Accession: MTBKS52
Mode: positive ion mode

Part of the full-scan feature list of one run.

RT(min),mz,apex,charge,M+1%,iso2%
0.94,1125.789,1.4e1,-,-,-
0.95,706.187,5.0e1,-,-,-
0.95,109.030,3.2e1,-,-,-
0.95,134.050,3.1e1,-,-,-
0.95,219.104,3.0e1,-,-,-
0.95,370.086,2.7e1,-,-,-
0.95,204.091,2.4e1,-,-,-
0.95,1178.265,1.8e1,-,-,-
0.95,143.038,1.6e1,-,-,-
0.95,120.065,1.5e1,-,-,-
0.96,136.065,4.5e1,-,-,-
0.96,225.022,2.6e1,-,-,-
0.97,495.015,5.0e1,1,22,-
0.97,146.095,3.8e1,-,-,-
0.97,673.188,2.3e1,-,-,-
0.97,363.006,2.2e1,-,-,-
0.98,337.094,2.9e1,-,-,-
0.98,433.025,1.6e1,-,-,-
0.99,531.060,3.3e1,-,-,-
0.99,174.896,2.1e1,-,-,-
1.01,230.997,2.1e1,-,-,-
1.01,105.109,1.2e1,-,-,-
1.02,494.006,1.6e1,-,-,-
1.03,184.078,1.0e1,-,-,-
1.06,241.940,8.1e0,-,-,-
1.07,293.014,1.0e1,-,-,-
1.08,113.966,2.6e1,-,-,-
1.08,189.043,2.4e1,-,-,-
1.08,230.991,1.6e1,-,-,-
1.08,177.959,1.2e1,-,-,-
1.09,157.018,2.5e1,-,-,-
1.09,158.967,1.9e1,-,-,-
1.09,261.055,1.7e1,-,-,-
1.09,466.000,1.0e1,-,-,-
1.10,104.072,1.0e1,-,-,-
1.11,277.035,4.9e1,-,-,-
1.11,185.012,3.7e1,-,-,-
1.11,322.972,3.0e1,-,-,-
1.11,205.954,2.9e1,-,-,-
1.11,134.048,8.1e0,-,-,-
1.12,293.009,1.5e1,-,-,-
1.12,143.042,1.2e1,-,-,-
1.12,158.963,1.1e1,-,-,-
1.12,229.972,1.5e1,-,-,-
1.12,115.045,1.3e1,-,-,-
1.12,494.028,1.1e1,-,-,-
1.13,393.986,2.2e1,-,-,-
1.14,281.061,8.1e0,-,-,-
1.15,158.968,2.0e1,-,-,-
1.15,337.097,8.1e0,-,-,-
1.16,276.125,3.1e1,-,-,-
1.18,259.974,1.4e1,-,-,-
1.18,101.024,9.0e0,-,-,-
1.19,157.015,2.0e1,-,-,-
1.19,495.023,1.4e1,-,-,-
1.20,247.048,2.4e1,-,-,-
1.21,130.973,1.9e1,-,-,-
1.22,158.964,2.8e1,-,-,-
1.23,128.956,2.3e1,-,-,-
1.23,257.572,8.1e0,-,-,-
1.24,148.069,1.5e1,-,-,-
1.25,193.928,1.1e1,-,-,-
1.26,152.059,3.7e1,-,-,-
1.26,495.012,9.1e0,-,-,-
1.28,396.035,1.5e1,-,-,-
1.28,247.049,1.4e1,-,-,-
1.29,115.042,1.7e1,-,-,-
1.29,145.967,1.1e1,-,-,-
1.29,127.040,8.1e0,-,-,-
1.29,101.025,1.7e1,-,-,-
1.30,136.064,4.4e1,-,-,-
1.30,130.091,1.8e1,-,-,-
1.30,169.990,1.6e1,-,-,-
1.32,124.043,1.1e1,-,-,-
1.33,186.019,1.0e1,-,-,-
1.34,142.970,9.1e0,-,-,-
1.35,158.967,4.2e1,-,-,-
1.35,130.970,2.5e1,-,-,-
1.35,157.020,1.7e1,-,-,-
1.36,189.046,1.9e1,-,-,-
1.38,169.021,2.4e1,-,-,-
1.39,145.932,9.1e0,-,-,-
1.40,114.974,9.9e0,-,-,-
1.40,191.015,9.3e0,-,-,-
1.41,169.021,2.4e1,-,-,-
1.41,117.936,1.2e1,-,-,-
1.41,115.043,1.0e1,-,-,-
1.42,104.057,3.3e1,-,-,-
1.43,277.036,2.7e1,-,-,-
1.43,263.022,1.7e1,-,-,-
1.43,261.061,1.3e1,-,-,-
1.44,118.091,1.0e1,-,-,-
1.45,141.963,4.6e1,-,-,-
1.45,158.965,3.9e1,-,-,-
1.46,320.153,1.1e1,-,-,-
1.47,113.025,4.8e1,-,-,-
1.47,227.024,3.7e1,-,-,-
1.47,123.009,1.5e1,-,-,-
1.47,115.038,1.0e1,-,-,-
1.47,256.938,8.1e0,-,-,-
1.48,143.039,4.7e1,-,-,-
1.48,141.021,4.4e1,-,-,-
1.48,222.068,4.4e1,-,-,-
1.48,451.988,2.2e1,-,-,-
1.49,406.146,4.8e1,-,-,-
1.49,322.590,3.7e1,-,-,-
1.49,287.980,2.3e1,-,-,-
1.49,674.189,1.3e1,-,-,-
1.49,544.144,1.2e1,-,-,-
1.49,428.034,9.3e0,-,-,-
1.49,875.938,8.1e0,-,-,-
1.50,215.022,4.0e1,-,-,-
1.50,175.027,3.9e1,-,-,-
1.50,147.031,3.6e1,-,-,-
1.50,248.036,3.3e1,-,-,-
1.50,187.112,2.1e1,-,-,-
1.50,116.073,1.0e1,-,-,-
1.51,348.080,3.7e1,-,-,-
1.51,440.002,3.6e1,-,-,-
1.51,189.131,3.5e1,-,-,-
1.51,291.958,2.5e1,-,-,-
1.51,643.170,2.1e1,-,-,-
1.51,130.052,1.8e1,-,-,-
1.51,289.981,1.2e1,-,-,-
1.51,485.027,9.4e0,-,-,-
1.53,166.077,1.8e1,-,-,-
1.54,188.099,2.3e1,-,-,-
1.54,104.107,1.6e1,-,-,-
1.56,261.058,1.2e1,-,-,-
1.57,114.973,1.5e1,-,-,-
1.57,193.932,9.9e0,-,-,-
1.58,130.053,2.9e1,-,-,-
1.59,170.083,3.1e1,-,-,-
1.61,128.954,3.1e1,-,-,-
1.61,143.965,1.7e1,-,-,-
1.61,643.181,1.5e1,-,-,-
1.61,337.084,1.0e1,-,-,-
1.62,145.929,1.4e1,-,-,-
1.62,228.971,3.4e1,-,-,-
1.62,211.969,1.5e1,-,-,-
1.63,246.150,9.1e0,-,-,-
1.65,130.970,3.2e1,-,-,-
1.66,158.004,1.4e1,-,-,-
1.67,139.006,1.7e1,-,-,-
1.67,322.588,3.8e1,-,-,-
1.67,130.050,2.0e1,-,-,-
1.67,313.577,9.1e0,-,-,-
1.68,157.020,1.4e1,-,-,-
1.70,385.096,1.4e1,-,-,-
1.71,117.939,1.8e1,-,-,-
1.71,129.022,1.0e1,-,-,-
1.72,130.011,9.1e0,-,-,-
1.73,145.933,1.6e1,-,-,-
1.73,128.956,3.3e1,-,-,-
1.74,514.129,3.0e1,-,-,-
1.77,323.087,2.5e1,-,-,-
1.78,143.964,1.7e1,-,-,-
1.78,145.937,2.7e1,-,-,-
1.78,114.973,1.1e1,-,-,-
1.78,135.947,1.0e1,-,-,-
1.84,128.953,3.2e1,-,-,-
1.86,229.157,4.7e1,-,-,-
1.87,229.164,4.7e1,-,-,-
1.88,119.051,4.8e1,-,-,-
1.88,666.071,4.1e1,-,-,-
1.88,275.568,2.5e1,-,-,-
1.88,643.177,1.5e1,-,-,-
1.88,356.088,8.1e0,-,-,-
1.89,289.979,4.9e1,-,-,-
1.89,130.052,4.5e1,-,-,-
1.89,213.983,2.1e1,-,-,-
1.89,243.054,1.0e1,-,-,-
1.89,159.030,1.0e1,-,-,-
1.89,524.197,9.1e0,-,-,-
1.89,189.960,3.1e1,-,-,-
1.89,290.981,1.9e1,-,-,-
1.90,113.966,5.0e1,-,-,-
1.90,229.160,3.2e1,-,-,-
1.90,290.141,9.1e0,-,-,-
1.92,241.162,3.6e1,-,-,-
1.92,130.970,2.8e1,-,-,-
1.92,202.957,9.4e0,-,-,-
1.93,170.050,4.3e1,-,-,-
1.93,169.016,1.9e1,-,-,-
1.93,117.938,1.1e1,-,-,-
1.94,241.157,2.9e1,-,-,-
1.94,145.933,1.5e1,-,-,-
1.94,112.962,1.4e1,-,-,-
1.94,205.040,1.2e1,-,-,-
1.95,134.107,8.1e0,-,-,-
1.96,462.256,2.1e1,-,-,-
1.96,357.219,1.1e1,-,-,-
1.97,260.169,3.8e1,-,-,-
1.99,247.129,2.0e1,-,-,-
2.00,307.088,2.5e1,-,-,-
2.00,130.968,2.7e1,-,-,-
2.00,111.024,1.3e1,-,-,-
2.01,311.127,1.4e1,-,-,-
2.03,116.071,2.2e1,-,-,-
2.04,258.153,2.4e1,-,-,-
2.05,284.105,3.9e1,-,-,-
2.06,268.111,4.3e1,-,-,-
2.08,239.104,1.4e1,-,-,-
2.10,186.957,1.9e1,-,-,-
2.10,102.013,1.2e1,-,-,-
2.10,111.985,1.0e1,-,-,-
2.11,241.156,1.8e1,-,-,-
2.11,156.968,8.1e0,-,-,-
2.11,117.935,1.3e1,-,-,-
2.12,184.062,2.1e1,-,-,-
2.13,112.960,9.1e0,-,-,-
2.13,143.958,8.1e0,-,-,-
2.14,111.020,1.4e1,-,-,-
2.16,422.110,1.4e1,-,-,-
2.16,143.964,9.1e0,-,-,-
2.17,307.087,1.3e1,-,-,-
2.19,158.005,1.8e1,-,-,-
2.20,574.119,8.1e0,-,-,-
2.21,111.027,1.5e1,-,-,-
2.22,130.010,1.1e1,-,-,-
2.23,111.984,9.8e0,-,-,-
2.24,128.954,3.5e1,-,-,-
2.26,132.106,8.4e0,-,-,-
2.26,112.960,8.1e0,-,-,-
2.27,296.128,2.2e1,-,-,-
2.27,160.078,1.5e1,-,-,-
2.27,203.143,3.8e1,-,-,-
2.28,239.110,1.5e1,-,-,-
2.30,186.958,2.0e1,-,-,-
2.31,538.128,4.9e1,-,-,-
2.31,114.971,1.5e1,-,-,-
2.33,189.127,3.4e1,-,-,-
2.33,117.934,1.2e1,-,-,-
2.34,113.964,3.9e1,-,-,-
2.35,115.970,1.1e1,-,-,-
2.37,145.938,1.3e1,-,-,-
2.38,128.954,4.0e1,-,-,-
2.39,217.157,3.5e1,-,-,-
2.39,186.960,3.2e1,-,-,-
2.40,115.967,1.1e1,-,-,-
2.40,120.079,8.1e0,-,-,-
2.42,112.960,1.2e1,-,-,-
2.44,130.969,4.1e1,-,-,-
2.44,112.964,1.3e1,-,-,-
2.45,158.007,2.3e1,-,-,-
2.46,141.962,4.1e1,-,-,-
2.46,186.963,2.3e1,-,-,-
2.46,114.979,9.0e0,-,-,-
2.48,112.956,8.2e0,-,-,-
2.49,111.021,1.8e1,-,-,-
2.49,288.194,1.1e1,-,-,-
2.50,186.958,2.6e1,-,-,-
2.50,145.928,1.3e1,-,-,-
2.50,130.015,8.7e0,-,-,-
2.52,247.966,1.1e1,-,-,-
2.55,322.216,1.6e1,-,-,-
2.55,149.063,4.3e1,-,-,-
2.55,103.057,4.3e1,-,-,-
2.55,107.049,2.5e1,-,-,-
2.56,338.107,1.8e1,-,-,-
2.56,745.369,1.4e1,-,-,-
2.60,128.954,4.1e1,-,-,-
2.62,145.937,1.6e1,-,-,-
2.62,154.967,8.1e0,-,-,-
2.65,308.091,3.1e1,-,-,-
2.66,370.003,3.5e1,-,-,-
2.66,203.142,3.5e1,-,-,-
2.66,114.974,1.2e1,-,-,-
2.68,158.004,2.6e1,-,-,-
2.70,115.964,9.1e0,-,-,-
2.74,110.020,1.3e1,-,-,-
2.74,130.010,1.0e1,-,-,-
2.76,117.939,9.1e0,-,-,-
2.77,158.082,1.1e1,-,-,-
2.77,102.017,1.1e1,-,-,-
2.78,158.006,2.7e1,-,-,-
2.78,516.251,2.0e1,-,-,-
2.78,331.007,1.8e1,-,-,-
2.78,242.154,1.2e1,-,-,-
2.78,171.115,8.1e0,-,-,-
2.79,422.162,1.4e1,-,-,-
2.79,322.215,1.3e1,-,-,-
2.80,172.004,9.1e0,-,-,-
2.83,111.983,1.2e1,-,-,-
2.84,186.962,3.1e1,-,-,-
2.85,254.089,1.0e1,-,-,-
2.86,132.106,2.1e1,-,-,-
2.87,189.127,1.8e1,-,-,-
2.88,112.958,1.2e1,-,-,-
2.89,159.964,1.2e1,-,-,-
2.90,112.019,1.0e1,-,-,-
2.91,130.010,1.1e1,-,-,-
2.91,360.220,1.0e1,-,-,-
2.92,476.192,1.6e1,-,-,-
2.92,139.023,9.3e0,-,-,-
2.93,158.004,2.4e1,-,-,-
2.93,261.152,1.3e1,-,-,-
2.93,243.139,3.6e1,-,-,-
2.93,319.140,3.0e1,-,-,-
2.94,159.965,1.1e1,-,-,-
2.94,100.508,9.7e0,-,-,-
2.95,156.973,1.2e1,-,-,-
2.98,235.066,1.2e1,-,-,-
3.00,130.015,9.4e0,-,-,-
3.05,111.021,2.7e1,-,-,-
3.05,502.126,2.0e1,-,-,-
3.05,111.984,1.0e1,-,-,-
3.05,100.513,8.1e0,-,-,-
3.07,169.975,9.0e0,-,-,-
3.08,117.938,9.1e0,-,-,-
3.09,130.012,8.1e0,-,-,-
3.12,229.159,4.7e1,-,-,-
3.12,145.929,1.4e1,-,-,-
3.15,141.962,3.8e1,-,-,-
3.15,332.182,1.0e1,-,-,-
3.15,158.007,2.8e1,-,-,-
3.15,186.959,2.7e1,-,-,-
3.16,700.167,9.1e0,-,-,-
3.17,112.016,9.4e0,-,-,-
3.17,102.013,9.3e0,-,-,-
3.19,130.064,1.0e1,-,-,-
3.20,130.015,1.2e1,-,-,-
3.20,192.068,3.5e1,-,-,-
3.21,112.020,8.6e0,-,-,-
3.22,353.092,2.3e1,-,-,-
3.23,111.988,2.1e1,-,-,-
3.24,307.174,4.8e1,1,26,-
3.24,237.128,3.1e1,-,-,-
3.25,267.139,1.7e1,-,-,-
3.25,599.164,1.6e1,-,-,-
3.25,117.934,9.1e0,-,-,-
3.26,102.017,1.2e1,-,-,-
3.27,159.967,1.1e1,-,-,-
3.27,169.979,9.1e0,-,-,-
3.28,145.938,1.3e1,-,-,-
3.29,117.965,8.1e0,-,-,-
3.30,110.021,1.1e1,-,-,-
3.31,338.089,2.8e1,-,-,-
3.32,115.970,1.3e1,-,-,-
3.35,186.961,3.3e1,-,-,-
3.35,110.017,1.0e1,-,-,-
3.35,159.960,9.1e0,-,-,-
3.37,128.955,4.5e1,-,-,-
3.37,145.931,1.1e1,-,-,-
3.37,112.017,1.0e1,-,-,-
3.39,114.093,9.1e0,-,-,-
3.40,551.921,3.3e1,-,-,-
3.42,130.011,2.0e1,-,-,-
3.43,102.015,1.5e1,-,-,-
3.43,115.964,1.2e1,-,-,-
3.44,111.019,2.1e1,-,-,-
3.45,128.953,4.1e1,1,12,-
3.45,110.020,9.1e0,-,-,-
3.47,141.962,3.5e1,-,-,-
3.48,693.091,2.0e1,-,-,-
3.48,110.017,1.0e1,-,-,-
3.50,612.162,2.0e1,-,-,-
3.50,115.968,1.5e1,-,-,-
3.53,171.993,8.8e0,-,-,-
3.53,156.969,8.6e0,-,-,-
3.54,117.096,2.5e1,-,-,-
3.54,159.967,1.1e1,-,-,-
3.54,130.014,1.1e1,-,-,-
3.56,743.219,1.7e1,-,-,-
3.56,114.972,1.2e1,-,-,-
3.57,100.508,1.0e1,-,-,-
3.58,117.935,9.1e0,-,-,-
3.59,436.178,4.1e1,-,-,-
3.59,128.956,3.4e1,-,-,-
3.59,141.960,3.3e1,-,-,-
3.59,603.140,3.3e1,-,-,-
3.59,1214.207,2.8e1,-,-,-
3.60,681.081,2.8e1,-,-,-
3.60,608.605,2.7e1,2,70,-
3.60,614.143,2.4e1,-,-,-
3.60,585.023,8.2e0,-,-,-
3.61,607.605,3.4e1,-,-,-
3.61,102.016,1.3e1,-,-,-
3.62,186.958,2.9e1,-,-,-
3.63,130.163,2.0e1,-,-,-
3.64,110.020,1.4e1,-,-,-
3.64,177.056,3.8e1,-,-,-
3.65,584.173,1.4e1,-,-,-
3.68,467.124,5.0e1,-,-,-
3.68,159.973,1.0e1,-,-,-
3.69,130.971,4.3e1,-,-,-
3.69,263.143,1.0e1,-,-,-
3.70,147.049,9.1e0,-,-,-
3.71,130.013,2.1e1,-,-,-
3.71,159.964,1.0e1,-,-,-
3.73,112.957,1.1e1,-,-,-
3.75,141.964,3.1e1,-,-,-
3.75,169.983,1.3e1,-,-,-
3.75,117.937,9.1e0,-,-,-
3.76,145.931,1.2e1,-,-,-
3.76,169.977,1.1e1,-,-,-
3.77,143.042,1.1e1,-,-,-
3.79,597.152,2.3e1,-,-,-
3.79,451.123,1.2e1,-,-,-
3.80,615.156,1.0e1,-,-,-
